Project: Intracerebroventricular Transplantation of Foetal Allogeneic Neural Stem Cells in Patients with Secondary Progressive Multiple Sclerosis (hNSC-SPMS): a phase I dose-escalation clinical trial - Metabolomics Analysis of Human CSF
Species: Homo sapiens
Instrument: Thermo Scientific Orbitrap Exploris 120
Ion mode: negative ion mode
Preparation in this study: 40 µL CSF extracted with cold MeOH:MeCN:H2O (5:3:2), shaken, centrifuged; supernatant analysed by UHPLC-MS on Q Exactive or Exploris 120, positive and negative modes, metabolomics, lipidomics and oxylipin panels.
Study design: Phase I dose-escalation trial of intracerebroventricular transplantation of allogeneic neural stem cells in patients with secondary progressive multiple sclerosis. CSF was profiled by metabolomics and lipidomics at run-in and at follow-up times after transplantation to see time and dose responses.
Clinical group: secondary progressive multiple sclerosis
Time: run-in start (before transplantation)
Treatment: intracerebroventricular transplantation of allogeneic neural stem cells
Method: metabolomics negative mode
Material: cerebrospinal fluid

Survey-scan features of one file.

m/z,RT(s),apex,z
114.9361,219,5.9e5,-
857.0925,219,4.3e5,1
732.1180,219,3.5e5,1
731.0665,219,3.4e5,1
805.1039,219,2.7e5,1
804.1066,219,2.7e5,-
500.0897,219,2.4e5,-
803.1052,219,2.4e5,-
595.1185,219,2.1e5,-
611.3838,219,2.0e5,-
256.2365,219,1.9e5,-
449.2947,219,1.3e5,-
474.3881,219,1.3e5,-
871.1072,219,1.3e5,-
147.9465,219,1.3e5,-
253.2173,219,1.1e5,-
873.1077,219,1.0e5,-
824.1455,219,8.2e5,-
826.1435,219,4.8e5,1
112.9550,219,1.5e5,-
180.0336,219,1.4e5,-
579.0699,219,1.4e5,-
879.0854,219,8.0e5,1
761.1495,219,4.7e5,1
822.1166,219,3.2e5,1
753.1026,219,3.0e5,-
731.1212,219,2.9e5,-
465.1100,219,2.0e5,-
653.0880,219,1.6e5,-
160.8694,219,1.0e5,-
126.9050,220,4.4e5,-
581.0496,220,2.0e5,-
103.0037,220,1.1e5,-
159.9393,220,7.6e5,-
825.1455,220,4.9e5,-
93.0013,220,2.1e5,-
92.0255,220,2.0e5,-
522.0833,220,1.9e5,-
599.0608,220,1.7e5,-
534.3545,220,1.2e5,-
112.9881,220,8.2e5,-
74.9908,220,5.0e5,-
419.1515,220,4.0e5,-
150.0129,220,4.0e5,-
74.9900,220,2.6e5,-
801.1597,220,1.5e5,-
300.0435,220,1.4e5,-
163.0401,220,1.3e5,-
275.0543,221,1.4e6,-
243.0533,221,9.4e5,-
226.0616,221,7.2e5,-
315.0579,221,5.3e5,-
321.0627,221,4.0e5,-
317.0723,221,4.0e5,-
211.0464,221,3.4e5,-
132.9002,221,2.6e5,-
169.0345,221,2.5e5,-
421.1484,221,2.3e5,-
82.9542,221,1.7e5,-
953.1228,221,1.4e5,-
201.9573,221,1.1e5,-
579.1612,221,1.3e6,1
299.0988,221,1.2e6,-
511.3585,221,7.5e5,-
92.0216,221,5.2e5,-
783.0928,221,3.2e5,-
677.5496,221,2.7e5,-
782.0954,221,2.6e5,-
618.4853,221,2.4e5,-
71.0139,221,1.9e5,-
589.3362,221,1.6e5,-
298.0464,221,1.3e6,1
151.0064,221,1.1e6,-
373.0452,221,9.6e5,1
241.0392,221,8.4e5,-
277.0514,221,6.2e5,-
168.0373,221,5.8e5,-
801.1976,221,4.7e5,1
443.2421,221,4.5e5,-
521.0828,221,4.3e5,-
447.0642,221,4.3e5,-
846.2032,221,3.8e5,1
745.1178,221,3.7e5,-
93.0189,221,3.4e5,-
227.0220,221,3.3e5,-
781.0937,221,3.2e5,-
587.3395,221,3.2e5,-
156.9447,221,3.1e5,-
247.0438,221,3.1e5,-
702.5964,221,3.1e5,-
576.1614,221,3.0e5,-
285.0652,221,2.4e5,-
677.4478,221,1.5e5,-
299.0264,221,6.6e5,-
99.9257,221,5.1e5,-
800.1972,221,5.0e5,-
173.0251,221,3.5e5,-
112.9551,221,1.8e5,-
136.8917,222,9.0e5,-
365.1641,222,4.9e5,-
135.8948,222,3.5e5,-
523.1340,222,3.2e5,-
535.4128,222,2.5e5,-
445.2392,222,1.7e5,-
423.0740,222,1.5e5,-
92.0216,222,4.5e5,-
299.0809,222,3.3e5,-
265.1480,222,2.0e5,-
389.0765,222,1.9e5,-
929.1324,222,2.2e5,1
656.0690,222,1.3e5,-
748.1477,222,1.2e6,1
167.0460,222,2.0e5,-
371.1382,222,1.2e5,-
93.0206,222,1.2e5,-
667.1413,223,1.3e6,1
803.0870,223,1.3e6,1
655.1228,223,4.4e5,1
166.9937,223,2.9e5,-
826.1439,223,2.5e5,1
524.0622,223,2.4e5,-
160.9375,223,2.1e5,-
747.1158,223,2.1e5,-
214.8593,223,1.6e5,-
216.8538,223,1.1e6,-
65.0145,223,4.4e5,-
761.1496,223,3.6e5,1
523.0620,223,3.0e5,-
240.0810,223,2.3e5,-
509.0647,223,1.9e5,-
407.2654,223,1.9e5,-
655.0690,223,1.8e5,-
753.1029,223,1.2e5,-
574.1096,223,1.2e5,-
669.2984,223,1.1e5,-
160.8682,223,9.0e4,-
880.0858,223,6.1e5,1
248.0800,223,3.9e5,-
897.1530,223,1.4e5,-
599.0605,223,1.3e5,-
879.0855,224,5.9e5,-
68.9958,224,1.7e5,-
731.1209,224,1.3e5,-
256.8463,224,3.6e5,-
857.0926,224,3.2e5,1
217.8539,224,2.5e5,-
500.0905,224,1.9e5,-
731.0660,224,1.3e5,-
306.1966,224,1.3e5,-
449.0610,224,7.7e4,-
425.0709,224,7.2e4,-
421.1483,224,7.2e4,-
821.1165,224,6.1e5,1
87.0088,224,4.9e5,-
804.1069,224,3.6e5,1
931.1307,224,2.3e5,1
136.8631,224,2.0e5,-
201.9575,224,1.5e5,-
337.2362,224,1.1e5,-
465.3075,224,1.0e5,-
123.9021,224,1.1e6,-
701.5941,224,4.3e5,-
803.1066,224,4.1e5,-
174.8871,224,2.5e5,-
617.4823,224,2.5e5,1
343.1710,224,2.3e5,-
117.0557,224,1.3e5,-
820.1372,224,1.1e5,-
198.9316,224,1.0e5,-
248.5816,224,9.9e4,-
819.1365,224,9.7e4,-
547.4223,224,8.5e4,-
535.1348,224,6.9e4,-
467.2866,225,8.3e5,1
645.1304,225,7.7e5,-
417.3405,225,6.3e5,1
894.1566,225,6.1e5,1
593.1225,225,6.1e5,-
285.0832,225,3.0e5,-
281.2486,225,2.9e5,-
512.3617,225,2.3e5,-
453.2711,225,2.1e5,-
594.3759,225,1.9e5,-
719.1487,225,1.7e5,1
375.0423,225,1.4e5,-
516.3911,225,1.4e5,-
534.3542,225,1.3e5,-
269.2486,225,1.3e5,-
817.1576,225,1.3e5,-
579.3574,225,1.2e5,-
781.1136,225,1.2e5,-
569.3288,225,1.1e5,-
687.5781,225,1.0e5,-
729.1781,225,1.0e5,-
780.1163,225,9.1e4,-
585.5285,225,8.5e4,-
180.0337,225,7.9e4,-
288.0726,225,7.7e4,-
551.3630,225,7.6e4,-
173.0456,225,7.5e4,-
